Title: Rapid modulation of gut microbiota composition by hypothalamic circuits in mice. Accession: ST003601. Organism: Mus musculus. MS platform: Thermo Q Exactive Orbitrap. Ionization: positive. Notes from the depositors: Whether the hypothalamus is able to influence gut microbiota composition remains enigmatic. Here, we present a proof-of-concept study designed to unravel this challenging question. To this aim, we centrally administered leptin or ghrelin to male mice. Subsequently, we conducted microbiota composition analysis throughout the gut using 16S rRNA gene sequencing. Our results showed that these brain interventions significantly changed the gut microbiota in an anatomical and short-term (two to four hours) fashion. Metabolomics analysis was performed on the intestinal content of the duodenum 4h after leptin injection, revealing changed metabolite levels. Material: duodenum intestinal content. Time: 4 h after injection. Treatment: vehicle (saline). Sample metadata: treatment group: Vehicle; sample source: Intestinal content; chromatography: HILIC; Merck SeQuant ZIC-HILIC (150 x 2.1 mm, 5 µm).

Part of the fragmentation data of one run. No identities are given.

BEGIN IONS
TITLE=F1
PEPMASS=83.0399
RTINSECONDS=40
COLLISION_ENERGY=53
58.475 93
59.538 91
71.790 100
END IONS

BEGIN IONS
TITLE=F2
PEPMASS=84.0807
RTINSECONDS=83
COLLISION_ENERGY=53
56.050 42
84.081 100
END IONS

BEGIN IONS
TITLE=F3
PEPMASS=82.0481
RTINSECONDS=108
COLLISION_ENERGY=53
78.515 100
END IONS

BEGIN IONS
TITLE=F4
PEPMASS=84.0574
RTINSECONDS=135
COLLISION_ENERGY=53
56.050 100
56.167 36
END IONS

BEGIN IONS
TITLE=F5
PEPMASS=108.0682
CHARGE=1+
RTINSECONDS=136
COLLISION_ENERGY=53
63.000 38
84.109 28
92.002 100
92.973 32
END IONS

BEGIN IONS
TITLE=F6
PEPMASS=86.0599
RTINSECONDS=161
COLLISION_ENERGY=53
58.065 2
86.060 100
END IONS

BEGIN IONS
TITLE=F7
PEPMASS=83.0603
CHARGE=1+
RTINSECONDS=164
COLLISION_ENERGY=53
80.202 59
83.060 100
END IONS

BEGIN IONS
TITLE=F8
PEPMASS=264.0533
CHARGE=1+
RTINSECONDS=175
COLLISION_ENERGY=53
51.010 70
83.049 100
125.001 73
END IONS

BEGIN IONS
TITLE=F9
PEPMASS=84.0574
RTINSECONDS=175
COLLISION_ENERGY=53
56.050 100
72.915 42
END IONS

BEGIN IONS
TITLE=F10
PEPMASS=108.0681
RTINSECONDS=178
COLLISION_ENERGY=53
63.000 100
92.001 97
END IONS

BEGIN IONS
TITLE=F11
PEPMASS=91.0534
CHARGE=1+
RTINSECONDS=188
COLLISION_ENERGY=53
50.016 16
73.084 100
81.905 17
84.998 15
END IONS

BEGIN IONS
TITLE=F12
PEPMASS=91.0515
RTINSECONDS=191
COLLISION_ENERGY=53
58.799 17
73.084 100
85.009 16
END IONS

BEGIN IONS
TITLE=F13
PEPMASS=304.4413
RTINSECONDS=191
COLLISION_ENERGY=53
58.065 24
65.039 12
91.054 100
212.237 8
END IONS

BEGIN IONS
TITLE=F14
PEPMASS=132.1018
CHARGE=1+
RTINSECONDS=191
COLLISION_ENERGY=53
88.076 100
END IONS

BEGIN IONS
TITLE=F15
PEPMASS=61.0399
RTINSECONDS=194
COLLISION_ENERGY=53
61.040 100
END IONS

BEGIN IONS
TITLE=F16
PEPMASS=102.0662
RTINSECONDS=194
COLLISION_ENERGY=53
61.040 100
END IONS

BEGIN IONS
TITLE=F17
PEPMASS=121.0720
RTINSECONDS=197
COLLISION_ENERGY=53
61.040 100
END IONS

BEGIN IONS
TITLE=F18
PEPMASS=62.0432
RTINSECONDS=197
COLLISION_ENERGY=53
62.037 63
62.043 100
END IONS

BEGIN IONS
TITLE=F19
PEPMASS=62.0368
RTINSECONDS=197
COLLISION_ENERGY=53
62.037 64
62.043 100
END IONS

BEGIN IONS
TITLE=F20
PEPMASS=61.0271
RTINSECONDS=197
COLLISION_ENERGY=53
61.040 100
END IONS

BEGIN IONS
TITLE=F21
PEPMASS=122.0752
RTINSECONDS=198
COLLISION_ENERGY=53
61.040 100
62.037 36
62.043 60
75.076 1
79.054 2
92.001 1
105.070 1
END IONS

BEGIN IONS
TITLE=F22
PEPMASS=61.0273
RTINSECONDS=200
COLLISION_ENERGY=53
61.040 100
END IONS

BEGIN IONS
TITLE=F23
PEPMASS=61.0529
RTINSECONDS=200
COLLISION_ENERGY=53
61.040 100
END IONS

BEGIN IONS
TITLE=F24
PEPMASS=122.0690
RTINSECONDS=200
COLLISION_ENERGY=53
61.040 100
62.037 40
62.043 62
75.076 2
79.054 1
92.001 2
105.070 1
END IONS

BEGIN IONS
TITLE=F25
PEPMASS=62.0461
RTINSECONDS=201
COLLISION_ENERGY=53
62.037 71
62.043 100
END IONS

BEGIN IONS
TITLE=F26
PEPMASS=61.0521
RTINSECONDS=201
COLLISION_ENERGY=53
61.040 100
END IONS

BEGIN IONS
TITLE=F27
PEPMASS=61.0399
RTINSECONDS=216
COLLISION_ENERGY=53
61.040 100
61.084 3
END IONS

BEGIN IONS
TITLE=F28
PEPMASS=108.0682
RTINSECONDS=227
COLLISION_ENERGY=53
56.086 64
63.000 100
92.000 91
END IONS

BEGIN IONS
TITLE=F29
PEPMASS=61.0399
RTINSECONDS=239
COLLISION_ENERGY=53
55.457 1
61.040 100
END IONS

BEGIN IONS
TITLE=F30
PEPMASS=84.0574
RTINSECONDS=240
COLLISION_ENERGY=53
52.049 38
56.050 100
57.918 45
78.893 49
END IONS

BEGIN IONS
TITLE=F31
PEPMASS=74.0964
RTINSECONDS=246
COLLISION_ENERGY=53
74.060 3
74.097 100
END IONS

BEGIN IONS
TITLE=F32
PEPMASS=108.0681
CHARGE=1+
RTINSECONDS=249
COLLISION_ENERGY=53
63.000 94
92.000 100
92.005 97
END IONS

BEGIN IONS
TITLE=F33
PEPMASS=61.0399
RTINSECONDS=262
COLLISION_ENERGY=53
53.603 1
61.040 100
END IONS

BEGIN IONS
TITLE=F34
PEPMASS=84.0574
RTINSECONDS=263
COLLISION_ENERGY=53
56.050 100
END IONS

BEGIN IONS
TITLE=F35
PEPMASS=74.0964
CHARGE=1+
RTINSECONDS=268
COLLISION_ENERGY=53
72.606 2
74.060 4
74.097 100
END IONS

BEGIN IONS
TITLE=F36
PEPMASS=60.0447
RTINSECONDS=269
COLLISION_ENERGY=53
60.045 11
60.081 100
END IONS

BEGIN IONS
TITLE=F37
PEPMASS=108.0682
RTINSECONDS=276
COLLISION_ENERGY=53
56.375 44
63.000 100
65.417 45
70.115 55
79.704 76
END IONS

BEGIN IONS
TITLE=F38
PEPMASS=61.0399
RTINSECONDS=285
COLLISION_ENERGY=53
51.650 2
52.314 2
61.040 100
END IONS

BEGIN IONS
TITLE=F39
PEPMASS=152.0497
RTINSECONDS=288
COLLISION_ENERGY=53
58.028 5
61.002 100
79.025 13
87.017 41
90.000 18
92.002 7
105.041 21
108.011 10
134.026 17
152.050 25
END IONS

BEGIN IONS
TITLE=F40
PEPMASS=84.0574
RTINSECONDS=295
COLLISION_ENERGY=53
56.050 100
59.608 35
END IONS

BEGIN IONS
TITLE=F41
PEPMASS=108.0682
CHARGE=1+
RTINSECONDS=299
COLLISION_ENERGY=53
60.016 100
END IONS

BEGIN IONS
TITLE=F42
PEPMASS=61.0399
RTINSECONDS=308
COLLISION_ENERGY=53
61.040 100
61.078 3
61.084 11
END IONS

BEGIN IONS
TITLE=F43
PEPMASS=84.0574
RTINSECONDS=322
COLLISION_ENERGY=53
56.050 100
76.958 53
END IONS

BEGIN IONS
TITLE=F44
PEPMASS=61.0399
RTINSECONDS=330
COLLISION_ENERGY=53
52.489 2
54.456 2
58.449 2
61.040 100
END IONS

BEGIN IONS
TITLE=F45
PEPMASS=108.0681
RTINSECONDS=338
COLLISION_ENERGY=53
91.999 35
92.004 100
END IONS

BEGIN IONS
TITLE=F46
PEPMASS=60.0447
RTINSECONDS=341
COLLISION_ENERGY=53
50.030 5
60.045 100
END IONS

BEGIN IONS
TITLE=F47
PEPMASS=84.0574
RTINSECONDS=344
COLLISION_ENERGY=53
52.364 62
56.050 100
56.352 67
61.367 70
76.454 74
END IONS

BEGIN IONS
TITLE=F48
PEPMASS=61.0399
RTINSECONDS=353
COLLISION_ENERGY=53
55.686 3
57.740 2
58.430 3
61.040 100
END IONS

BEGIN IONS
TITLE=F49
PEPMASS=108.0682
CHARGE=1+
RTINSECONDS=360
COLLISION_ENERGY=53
63.000 100
67.042 48
79.007 45
86.074 43
END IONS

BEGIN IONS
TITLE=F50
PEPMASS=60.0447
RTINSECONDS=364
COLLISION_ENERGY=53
60.045 20
60.081 100
END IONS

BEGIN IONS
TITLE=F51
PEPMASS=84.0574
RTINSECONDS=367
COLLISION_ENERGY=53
53.002 66
56.050 100
END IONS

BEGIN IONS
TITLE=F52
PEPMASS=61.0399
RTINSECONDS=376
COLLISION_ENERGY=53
57.162 1
61.040 100
END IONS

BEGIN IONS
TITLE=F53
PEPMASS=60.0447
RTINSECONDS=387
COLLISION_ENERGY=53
51.220 3
53.473 3
60.045 100
END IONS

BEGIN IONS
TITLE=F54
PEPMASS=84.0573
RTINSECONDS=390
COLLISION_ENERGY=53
56.050 100
82.117 44
END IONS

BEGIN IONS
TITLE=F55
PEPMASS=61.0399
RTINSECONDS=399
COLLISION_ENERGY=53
61.040 100
61.084 2
END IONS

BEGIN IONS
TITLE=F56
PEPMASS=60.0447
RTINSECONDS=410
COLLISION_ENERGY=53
59.572 1
60.045 80
60.081 100
END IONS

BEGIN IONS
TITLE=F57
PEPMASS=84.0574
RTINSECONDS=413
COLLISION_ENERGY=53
53.003 79
56.050 100
END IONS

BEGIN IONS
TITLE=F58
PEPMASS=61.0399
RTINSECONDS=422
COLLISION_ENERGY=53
52.605 1
55.413 1
59.154 1
61.040 100
END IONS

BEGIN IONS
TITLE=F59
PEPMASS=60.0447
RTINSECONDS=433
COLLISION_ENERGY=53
60.045 35
60.081 100
END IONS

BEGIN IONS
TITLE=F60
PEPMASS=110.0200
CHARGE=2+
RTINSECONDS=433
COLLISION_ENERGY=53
51.815 42
56.346 42
64.997 55
69.045 100
82.504 45
112.907 53
118.489 56
179.417 53
180.888 60
187.271 48
END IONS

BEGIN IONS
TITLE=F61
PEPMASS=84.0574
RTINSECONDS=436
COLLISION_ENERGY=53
53.003 62
56.050 100
57.009 35
61.888 30
64.080 34
END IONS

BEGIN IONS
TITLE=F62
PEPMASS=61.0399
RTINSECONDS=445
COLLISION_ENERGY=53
61.040 100
61.084 2
END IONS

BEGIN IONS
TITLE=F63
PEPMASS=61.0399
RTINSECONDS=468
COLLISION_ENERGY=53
61.040 100
61.084 5
END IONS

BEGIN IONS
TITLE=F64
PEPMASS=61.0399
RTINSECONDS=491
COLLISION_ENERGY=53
52.764 2
54.005 2
57.308 3
61.040 100
END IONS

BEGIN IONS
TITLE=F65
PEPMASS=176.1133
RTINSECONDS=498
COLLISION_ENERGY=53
57.052 3
85.074 5
98.078 7
100.093 4
101.069 11
111.081 43
114.073 2
129.105 100
140.080 2
176.114 4
END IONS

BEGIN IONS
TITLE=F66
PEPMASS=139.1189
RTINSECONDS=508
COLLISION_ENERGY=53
92.110 100
139.119 2
END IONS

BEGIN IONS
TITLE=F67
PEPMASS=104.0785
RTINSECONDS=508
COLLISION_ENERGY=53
58.065 27
59.073 5
60.081 100
END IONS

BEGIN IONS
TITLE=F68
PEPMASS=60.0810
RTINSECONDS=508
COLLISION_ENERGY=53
60.045 7
60.081 100
END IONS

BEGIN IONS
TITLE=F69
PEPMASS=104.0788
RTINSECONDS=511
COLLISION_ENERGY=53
58.065 25
59.073 5
60.081 100
END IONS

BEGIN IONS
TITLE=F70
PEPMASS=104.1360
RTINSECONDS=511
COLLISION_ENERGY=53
58.065 26
59.073 6
60.081 100
END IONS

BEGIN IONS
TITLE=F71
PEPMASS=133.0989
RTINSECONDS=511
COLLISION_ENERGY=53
86.097 21
87.100 100
92.110 2
END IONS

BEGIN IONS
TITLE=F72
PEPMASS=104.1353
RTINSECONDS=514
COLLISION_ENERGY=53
58.065 26
59.073 6
60.081 100
END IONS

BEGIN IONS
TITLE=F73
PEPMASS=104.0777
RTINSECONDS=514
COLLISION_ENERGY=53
58.065 26
59.073 5
60.081 100
END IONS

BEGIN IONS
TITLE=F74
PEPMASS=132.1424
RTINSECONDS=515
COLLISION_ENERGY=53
86.097 100
92.003 2
END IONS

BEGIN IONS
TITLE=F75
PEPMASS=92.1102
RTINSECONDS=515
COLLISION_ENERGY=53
52.019 13
56.013 14
59.694 15
85.548 13
92.110 100
END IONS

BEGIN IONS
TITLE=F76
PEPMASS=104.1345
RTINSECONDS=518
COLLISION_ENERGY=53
58.066 27
59.073 5
60.081 100
END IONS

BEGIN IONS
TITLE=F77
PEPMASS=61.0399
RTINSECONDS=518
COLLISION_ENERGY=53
57.899 2
61.040 100
END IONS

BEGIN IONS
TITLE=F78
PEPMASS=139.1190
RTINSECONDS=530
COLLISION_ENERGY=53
61.065 3
62.073 1
74.087 15
92.110 100
139.119 3
END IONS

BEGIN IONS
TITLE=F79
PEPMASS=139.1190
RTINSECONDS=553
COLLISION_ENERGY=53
74.087 10
92.002 4
92.110 100
121.040 4
END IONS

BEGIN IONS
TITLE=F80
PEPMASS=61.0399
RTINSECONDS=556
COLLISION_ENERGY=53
51.008 3
52.440 3
61.040 100
END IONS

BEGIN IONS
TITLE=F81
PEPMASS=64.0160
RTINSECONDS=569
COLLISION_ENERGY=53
60.955 37
64.018 100
END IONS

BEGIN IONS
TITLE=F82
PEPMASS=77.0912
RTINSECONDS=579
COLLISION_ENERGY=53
57.052 4
59.068 100
60.057 7
61.065 33
77.091 52
END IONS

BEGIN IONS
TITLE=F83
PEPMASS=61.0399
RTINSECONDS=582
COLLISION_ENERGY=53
61.040 100
61.084 43
61.087 6
END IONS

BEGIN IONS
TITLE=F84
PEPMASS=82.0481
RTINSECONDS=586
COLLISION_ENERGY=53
55.037 100
82.048 57
END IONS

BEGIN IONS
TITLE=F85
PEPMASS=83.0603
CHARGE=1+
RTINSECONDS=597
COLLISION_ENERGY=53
59.717 49
83.060 100
END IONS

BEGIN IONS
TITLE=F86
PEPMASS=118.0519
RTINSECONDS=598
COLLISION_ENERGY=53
58.066 100
59.073 44
72.081 4
END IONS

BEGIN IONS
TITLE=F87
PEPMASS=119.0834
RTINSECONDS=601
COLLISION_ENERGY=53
58.066 71
59.069 100
59.073 30
60.077 48
73.084 5
END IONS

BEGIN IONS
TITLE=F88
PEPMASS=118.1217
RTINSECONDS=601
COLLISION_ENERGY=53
58.066 100
59.073 46
72.081 4
END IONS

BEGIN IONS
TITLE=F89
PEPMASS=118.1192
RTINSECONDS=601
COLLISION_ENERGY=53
58.066 100
59.073 42
72.081 4
END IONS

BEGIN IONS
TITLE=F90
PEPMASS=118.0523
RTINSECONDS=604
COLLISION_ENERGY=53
58.066 100
59.073 46
72.081 2
END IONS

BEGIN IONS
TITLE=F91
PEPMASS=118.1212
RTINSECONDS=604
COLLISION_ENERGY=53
58.066 100
59.073 47
72.081 2
END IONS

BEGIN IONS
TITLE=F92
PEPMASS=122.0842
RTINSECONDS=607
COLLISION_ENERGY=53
75.076 100
122.084 18
END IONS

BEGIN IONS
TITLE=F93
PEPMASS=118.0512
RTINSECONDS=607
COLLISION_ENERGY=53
58.065 100
59.073 45
72.081 3
END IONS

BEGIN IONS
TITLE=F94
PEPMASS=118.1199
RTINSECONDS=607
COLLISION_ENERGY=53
58.065 100
59.073 47
72.081 4
END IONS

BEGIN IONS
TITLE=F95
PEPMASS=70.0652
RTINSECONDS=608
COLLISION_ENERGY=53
68.050 2
70.065 100
END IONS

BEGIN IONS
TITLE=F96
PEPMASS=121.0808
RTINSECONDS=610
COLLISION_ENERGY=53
58.065 1
59.069 2
74.072 100
75.076 22
121.081 19
END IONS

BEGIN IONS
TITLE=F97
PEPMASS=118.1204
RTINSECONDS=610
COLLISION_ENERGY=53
55.055 1
58.065 100
59.073 42
72.081 7
END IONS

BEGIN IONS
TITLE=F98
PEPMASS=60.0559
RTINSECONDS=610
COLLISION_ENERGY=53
60.056 100
60.081 22
END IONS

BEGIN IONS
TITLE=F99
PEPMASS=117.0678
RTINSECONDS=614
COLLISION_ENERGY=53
70.065 28
71.069 100
END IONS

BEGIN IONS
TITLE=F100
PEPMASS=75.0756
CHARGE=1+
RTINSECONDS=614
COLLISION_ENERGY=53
50.918 1
53.913 1
54.917 1
73.060 1
75.076 100
END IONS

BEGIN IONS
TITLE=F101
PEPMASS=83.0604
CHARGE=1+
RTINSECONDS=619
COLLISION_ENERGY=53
58.274 44
83.060 100
END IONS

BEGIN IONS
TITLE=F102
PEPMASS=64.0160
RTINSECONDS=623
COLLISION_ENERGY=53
54.048 29
54.909 27
64.018 100
END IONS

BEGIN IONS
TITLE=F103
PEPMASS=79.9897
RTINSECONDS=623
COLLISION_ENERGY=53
53.002 100
72.752 87
74.353 96
END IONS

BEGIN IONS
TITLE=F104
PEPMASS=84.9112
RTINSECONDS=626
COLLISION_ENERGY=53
84.911 100
END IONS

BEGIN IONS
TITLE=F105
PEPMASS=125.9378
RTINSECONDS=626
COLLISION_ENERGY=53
84.911 100
END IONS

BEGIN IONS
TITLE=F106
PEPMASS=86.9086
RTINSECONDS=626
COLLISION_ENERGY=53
86.909 100
87.044 1
END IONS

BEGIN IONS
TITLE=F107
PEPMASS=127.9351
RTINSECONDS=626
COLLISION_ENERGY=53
86.909 100
87.044 4
END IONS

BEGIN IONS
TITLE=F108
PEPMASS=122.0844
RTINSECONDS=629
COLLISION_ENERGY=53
75.076 100
105.070 2
122.084 19
END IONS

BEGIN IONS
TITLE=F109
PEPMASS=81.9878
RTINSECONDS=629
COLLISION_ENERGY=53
54.034 35
55.037 100
72.972 35
END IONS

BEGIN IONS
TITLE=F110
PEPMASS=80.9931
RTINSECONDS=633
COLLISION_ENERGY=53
53.998 39
54.034 100
67.029 2
72.085 2
END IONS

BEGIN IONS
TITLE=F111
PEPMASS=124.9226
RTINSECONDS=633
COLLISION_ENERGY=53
84.080 56
92.005 100
124.922 75
END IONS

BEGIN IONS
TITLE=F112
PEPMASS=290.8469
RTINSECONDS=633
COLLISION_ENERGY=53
121.994 1
122.925 100
206.886 26
END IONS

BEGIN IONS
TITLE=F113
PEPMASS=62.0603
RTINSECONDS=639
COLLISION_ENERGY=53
51.634 1
62.060 100
END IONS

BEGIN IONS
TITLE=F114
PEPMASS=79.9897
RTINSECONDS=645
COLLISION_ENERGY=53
55.416 100
55.746 94
END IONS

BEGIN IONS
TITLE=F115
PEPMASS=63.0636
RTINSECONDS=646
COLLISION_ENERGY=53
58.564 3
63.064 100
END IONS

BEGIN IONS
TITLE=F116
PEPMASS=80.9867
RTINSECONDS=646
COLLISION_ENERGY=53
53.998 38
54.034 100
60.013 2
END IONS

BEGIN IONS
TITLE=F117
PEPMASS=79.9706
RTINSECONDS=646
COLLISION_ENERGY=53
51.781 72
53.583 88
58.689 100
60.889 93
END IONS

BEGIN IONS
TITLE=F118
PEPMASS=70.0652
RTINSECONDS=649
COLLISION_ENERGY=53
54.993 2
70.065 100
END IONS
